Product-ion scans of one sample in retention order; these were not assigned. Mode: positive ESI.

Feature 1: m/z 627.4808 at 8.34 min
117.094 12
127.143 7
137.106 11
157.109 7
175.130 21
193.124 10
223.063 7
233.175 31
261.133 7
261.222 100
262.229 11
286.213 10
291.215 8
303.260 10
309.204 29
319.267 90
320.270 24
371.097 15
377.309 13
435.348 8
459.013 8
627.486 33

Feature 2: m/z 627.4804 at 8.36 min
103.078 6
117.091 6
127.150 5
133.087 6
135.082 6
151.075 8
175.133 14
193.122 17
233.175 12
261.221 100
262.226 12
267.999 5
281.047 5
303.261 8
309.211 8
319.265 43
320.262 15
359.298 6
493.367 8
509.130 6
582.378 5
625.577 8

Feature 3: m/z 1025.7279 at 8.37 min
174.153 3
234.013 6
283.168 3
284.830 2
342.921 4
359.041 5
476.677 2
523.339 4
542.429 2
564.384 3
578.255 4
588.638 3
638.870 3
719.484 3
727.950 2
749.198 3
787.429 3
795.527 3
827.549 3
853.586 3
1022.806 5
1025.730 100

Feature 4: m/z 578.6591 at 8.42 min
157.121 8
228.121 5
244.094 2
295.044 6
303.110 8
326.380 14
327.334 6
336.316 3
345.771 4
349.035 3
352.347 2
378.009 3
407.316 4
423.397 6
475.279 5
564.446 5
574.548 4
575.388 5
575.894 11
576.348 5
576.398 10
578.658 100

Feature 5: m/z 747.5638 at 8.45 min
80.950 8
117.090 14
133.087 9
175.132 9
194.141 9
228.133 13
267.175 10
308.345 8
340.793 11
349.253 10
369.799 14
389.252 12
491.331 8
563.374 13
679.480 11
705.046 8
737.503 10
744.042 9
744.512 9
744.865 14
746.009 9
747.561 100

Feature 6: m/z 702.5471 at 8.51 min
97.069 26
101.094 21
148.107 15
157.121 15
184.072 15
195.125 23
207.168 12
226.165 26
261.222 100
262.221 19
301.253 14
341.121 21
347.235 12
356.067 14
487.318 20
515.328 12
541.404 20
559.544 27
699.484 16
699.970 32
700.505 20
702.547 90

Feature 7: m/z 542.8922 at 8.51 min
80.952 27
81.032 67
115.115 88
117.090 56
173.154 100
174.157 34
181.148 33
185.134 27
231.191 44
233.174 39
251.193 26
255.157 23
256.822 22
284.810 22
291.214 22
301.223 36
311.230 27
347.287 34
348.280 44
369.253 39
388.780 26
488.325 31

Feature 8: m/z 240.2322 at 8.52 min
148.168 5
198.219 40
240.232 100

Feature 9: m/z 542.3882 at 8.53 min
81.035 25
115.112 85
118.095 38
173.153 44
175.130 23
185.132 27
205.103 21
212.972 23
214.156 59
230.134 25
231.195 100
232.197 22
272.197 24
272.707 31
289.241 25
308.246 21
311.233 21
330.744 32
485.346 28
503.356 38
539.492 23
540.851 30

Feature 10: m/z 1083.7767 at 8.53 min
228.112 2
345.010 2
383.146 3
419.803 2
421.781 2
423.896 2
427.314 2
517.794 2
575.491 2
612.582 2
632.950 2
756.430 2
758.779 2
786.080 4
796.537 2
815.696 2
881.532 2
889.071 2
909.601 2
1079.931 2
1081.746 2
1083.768 100

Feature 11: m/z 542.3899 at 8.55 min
81.032 74
101.102 10
115.112 100
117.088 24
173.154 26
175.136 26
214.151 49
231.195 29
233.174 14
234.173 12
289.233 26
291.223 15
329.223 19
343.030 12
347.275 17
356.011 20
371.204 16
382.766 12
387.281 12
485.341 15
506.346 16
539.419 14

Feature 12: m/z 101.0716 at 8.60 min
101.073 100
101.113 16

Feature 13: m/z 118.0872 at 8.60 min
117.959 18
118.087 100

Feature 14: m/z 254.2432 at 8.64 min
125.134 88
194.102 100
195.171 70
196.175 88

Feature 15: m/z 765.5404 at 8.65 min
115.113 6
117.092 6
153.094 3
156.137 3
172.108 4
173.158 8
175.133 10
198.119 3
214.025 2
231.196 6
255.154 3
273.940 2
349.252 4
381.001 3
465.330 3
503.318 3
560.782 3
580.417 3
641.422 2
679.439 4
762.572 6
765.549 100

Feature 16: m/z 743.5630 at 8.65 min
101.100 27
115.077 24
116.101 18
117.090 37
150.130 19
193.123 63
228.953 19
233.175 29
243.215 20
244.163 35
261.221 100
271.064 25
292.214 33
319.269 34
329.306 21
370.733 29
377.301 40
447.294 21
505.334 39
551.421 21
561.358 27
640.938 19

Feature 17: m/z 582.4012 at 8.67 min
115.111 4
117.095 4
173.152 6
196.862 3
219.149 3
240.971 3
271.264 4
292.299 4
300.360 2
351.225 3
369.271 4
437.129 3
522.580 3
523.606 2
538.539 3
546.111 2
566.526 2
579.662 13
579.884 4
579.933 2
580.663 4
582.403 100

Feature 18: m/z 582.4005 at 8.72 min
117.090 2
118.097 2
228.103 3
240.229 2
250.207 2
277.031 2
291.215 2
347.271 2
379.064 2
415.231 2
418.298 2
448.309 2
522.587 1
539.403 2
563.375 1
571.423 3
574.984 2
578.666 1
579.657 11
579.936 4
580.663 3
582.400 100

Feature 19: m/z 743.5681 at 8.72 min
107.051 9
115.086 11
117.088 11
127.142 15
175.132 31
228.118 10
255.100 9
261.220 100
262.223 32
301.255 10
319.263 75
320.266 12
331.203 12
337.281 10
349.260 23
359.291 13
377.303 14
493.389 17
494.396 13
503.320 10
592.372 9
743.558 33

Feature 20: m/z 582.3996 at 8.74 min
115.110 2
124.042 2
173.158 2
243.180 2
275.959 2
290.240 2
292.193 2
299.218 2
301.219 5
318.986 2
325.810 2
345.307 2
371.240 2
416.777 3
489.345 2
515.360 2
564.076 2
579.661 11
579.932 4
580.411 2
580.664 5
582.403 100

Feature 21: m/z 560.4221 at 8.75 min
83.088 29
101.097 23
115.115 37
117.090 100
173.152 33
175.129 50
228.119 17
231.200 22
233.171 15
234.179 19
255.085 15
264.912 15
283.841 17
291.224 27
309.252 22
312.766 26
320.998 18
354.728 15
367.262 19
375.095 24
398.936 19
558.426 19

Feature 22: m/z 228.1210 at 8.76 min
97.100 11
182.966 16
200.973 8
228.123 100

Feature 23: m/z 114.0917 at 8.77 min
79.688 4
114.093 100

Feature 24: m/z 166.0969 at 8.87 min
165.112 100
166.101 74

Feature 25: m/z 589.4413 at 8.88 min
101.096 18
115.112 77
115.144 19
117.093 63
117.111 33
118.095 22
127.148 16
173.153 96
175.134 93
233.170 45
234.179 21
256.118 18
273.218 20
292.227 20
310.234 25
310.316 23
348.269 20
349.271 22
409.183 19
483.361 19
548.690 17
587.548 100

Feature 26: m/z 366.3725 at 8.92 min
139.112 11
141.091 10
198.870 14
218.872 14
228.120 12
249.915 4
277.697 3
299.845 10
324.364 8
349.350 41
350.348 14
351.173 12
351.349 12
353.366 4
364.278 13
366.376 100

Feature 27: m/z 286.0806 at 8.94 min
80.948 15
170.047 4
180.987 4
218.916 4
228.121 100
231.861 13
245.138 20
245.875 18
254.193 4
279.904 16
284.298 21

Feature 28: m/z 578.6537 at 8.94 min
101.076 13
107.966 4
207.063 7
227.970 5
228.110 5
249.178 10
299.016 4
334.832 7
412.680 5
439.019 5
441.289 6
463.156 4
463.193 6
517.942 7
521.363 3
522.083 3
522.589 3
532.442 4
537.579 8
565.424 5
575.398 7
578.659 100

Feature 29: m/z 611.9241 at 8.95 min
99.083 19
157.123 23
173.154 28
228.120 13
241.213 10
281.049 15
299.304 18
310.309 13
371.091 10
391.025 13
404.180 10
404.994 11
417.063 11
441.299 10
451.277 11
543.717 10
550.625 11
573.934 10
596.736 13
609.687 15
610.348 17
611.926 100

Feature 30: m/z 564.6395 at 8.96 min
87.082 18
151.132 18
190.903 12
227.026 13
228.125 32
229.123 11
239.046 13
281.298 18
282.276 66
283.290 18
303.150 8
309.316 14
310.309 37
311.309 12
337.189 14
339.277 16
349.178 13
522.974 12
527.339 14
547.546 7
561.536 7
564.645 100

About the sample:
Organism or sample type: Homo sapiens
Instrument: maXis
Preparation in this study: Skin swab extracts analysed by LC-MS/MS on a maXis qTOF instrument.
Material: skin swab extract
Project: skin swabs
Keywords: skin swabs, lesions
